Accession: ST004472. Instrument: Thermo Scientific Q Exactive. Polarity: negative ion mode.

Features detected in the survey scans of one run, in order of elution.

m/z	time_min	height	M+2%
241.012	16.42	4.5e4	-
116.972	16.43	3.9e4	-
155.065	16.45	7.8e4	-
141.070	16.48	2.8e5	-
271.998	16.49	1.1e5	-
140.964	16.51	2.0e5	-
146.909	16.60	5.0e4	-
141.070	16.68	1.6e5	-
140.964	16.69	6.3e4	-
147.022	16.69	5.4e4	-
147.963	16.73	3.8e4	-
141.070	16.80	1.6e5	-
147.023	16.80	5.5e4	-
140.963	16.82	1.7e5	-
146.909	16.82	6.0e4	-
155.065	16.83	6.8e4	-
156.998	16.84	1.1e5	-
141.070	16.85	1.6e5	-
146.909	16.89	5.9e4	-
154.940	16.89	3.8e4	-
147.022	16.94	5.8e4	-
282.958	16.98	4.6e4	-
260.976	16.99	4.0e4	-
76.970	17.01	1.5e5	-
155.065	17.01	6.7e4	-
146.909	17.04	5.7e4	-
154.940	17.04	4.1e4	-
147.023	17.06	5.1e4	-
211.882	17.06	4.9e4	-
141.070	17.13	1.3e5	-
147.022	17.13	5.6e4	-
155.065	17.15	5.6e4	-
154.939	17.17	3.9e4	-
141.070	17.21	1.2e5	-
147.023	17.21	5.1e4	-
76.970	17.25	1.6e5	-
146.909	17.27	5.3e4	-
140.963	17.30	1.2e5	-
147.022	17.32	5.3e4	-
155.065	17.32	5.2e4	-
147.023	17.38	4.1e4	-
155.065	17.40	5.9e4	-
147.022	17.40	4.5e4	-
141.070	17.41	1.1e5	-
140.964	17.41	9.5e4	-
277.089	17.41	3.7e4	-
173.032	17.42	7.5e4	-
76.970	17.43	1.7e5	-
195.086	17.44	8.1e4	-
155.065	17.44	6.7e4	-
178.059	17.44	5.1e4	-
173.031	17.46	8.8e4	-
173.178	17.46	5.5e4	-
104.035	17.49	4.7e4	-
255.107	17.53	2.8e5	-
173.177	17.53	9.9e4	-
174.101	17.54	1.3e5	-
236.100	17.54	6.6e4	-
196.994	17.55	2.2e5	-
156.078	17.57	2.0e5	-
217.058	17.57	1.1e5	-
341.192	17.57	8.0e4	-
369.198	17.57	6.2e4	-
248.072	17.57	4.6e4	-
156.998	17.58	1.3e5	-
173.177	17.60	8.5e4	-
155.065	17.60	8.3e4	-
347.216	17.63	4.8e4	-
93.046	17.63	4.2e4	-
320.047	17.64	1.6e5	-
146.095	17.64	1.1e5	-
241.086	17.64	1.0e5	-
227.101	17.65	3.3e5	-
230.076	17.65	1.5e5	-
173.032	17.65	9.7e4	-
154.940	17.65	4.5e4	-
258.082	17.66	1.1e5	-
141.070	17.67	1.0e5	-
104.035	17.67	4.5e4	-
185.090	17.68	5.1e4	-
319.063	17.69	7.0e4	-
173.177	17.70	8.7e4	-
147.023	17.70	4.1e4	-
145.154	17.71	1.9e5	-
76.970	17.72	1.7e5	-
271.081	17.72	6.0e4	-
104.035	17.72	4.1e4	-
145.043	17.73	1.5e5	-
147.023	17.73	4.0e4	-
398.123	17.74	4.6e4	-
173.032	17.75	8.8e4	-
146.909	17.75	4.0e4	-
145.042	17.76	1.8e5	-
141.069	17.76	5.3e4	-
140.964	17.79	9.5e4	-
293.063	17.79	6.8e4	-
154.940	17.79	4.4e4	-
104.035	17.79	4.3e4	-
141.071	17.82	9.0e4	-
145.153	17.84	1.5e5	-
140.963	17.85	8.5e4	-
141.070	17.85	7.5e4	-
173.176	17.85	5.9e4	-
145.154	17.89	1.3e5	-
173.177	17.89	5.9e4	-
145.042	17.91	1.3e5	-
173.032	17.92	5.4e4	-
140.964	17.93	8.5e4	-
155.065	17.94	5.2e4	-
173.176	17.96	5.2e4	-
141.070	18.00	8.3e4	-
97.000	18.00	4.9e4	-
265.057	18.04	8.9e4	-
77.015	18.10	5.2e4	-
145.043	18.11	7.7e4	-
355.978	18.13	7.6e4	-
140.964	18.13	6.6e4	-
145.154	18.15	8.0e4	-
141.070	18.15	7.5e4	-
279.000	18.21	5.8e4	-
141.071	18.21	5.8e4	-
145.154	18.21	5.5e4	-
97.000	18.21	4.8e4	-
140.964	18.22	6.6e4	-
145.043	18.22	6.4e4	-
96.939	18.22	5.3e4	-
279.997	18.22	4.3e4	-
97.000	18.25	6.1e4	-
141.071	18.30	5.9e4	-
97.000	18.30	5.4e4	-
145.154	18.30	5.0e4	-
154.941	18.31	4.0e4	-
145.042	18.33	5.8e4	-
140.963	18.35	6.7e4	-
96.939	18.35	6.7e4	-
77.015	18.36	5.8e4	-
96.939	18.38	6.2e4	-
141.070	18.39	6.5e4	-
145.154	18.39	5.2e4	-
96.939	18.43	7.5e4	-
140.963	18.43	6.5e4	-
154.940	18.43	4.1e4	-
145.042	18.44	5.2e4	-
96.939	18.47	5.9e4	-
141.071	18.47	5.5e4	-
140.964	18.47	4.9e4	-
76.970	18.50	1.5e5	-
145.042	18.50	4.5e4	-
140.963	18.51	6.1e4	-
315.927	18.51	4.3e4	-
155.063	18.55	4.1e4	-
214.131	18.58	5.1e4	-
145.042	18.59	3.7e4	-
96.939	18.62	5.0e4	-
96.939	18.67	8.5e4	-
154.940	18.67	4.0e4	-
97.000	18.69	7.7e4	-
97.000	18.73	8.8e4	-
154.940	18.77	4.2e4	-
140.964	18.78	5.3e4	-
97.000	18.86	8.9e4	-
97.000	18.90	8.6e4	-
140.964	18.92	5.2e4	-
96.939	18.93	9.8e4	-
154.940	18.93	4.3e4	-
97.000	18.98	9.3e4	-
140.963	18.98	4.6e4	-
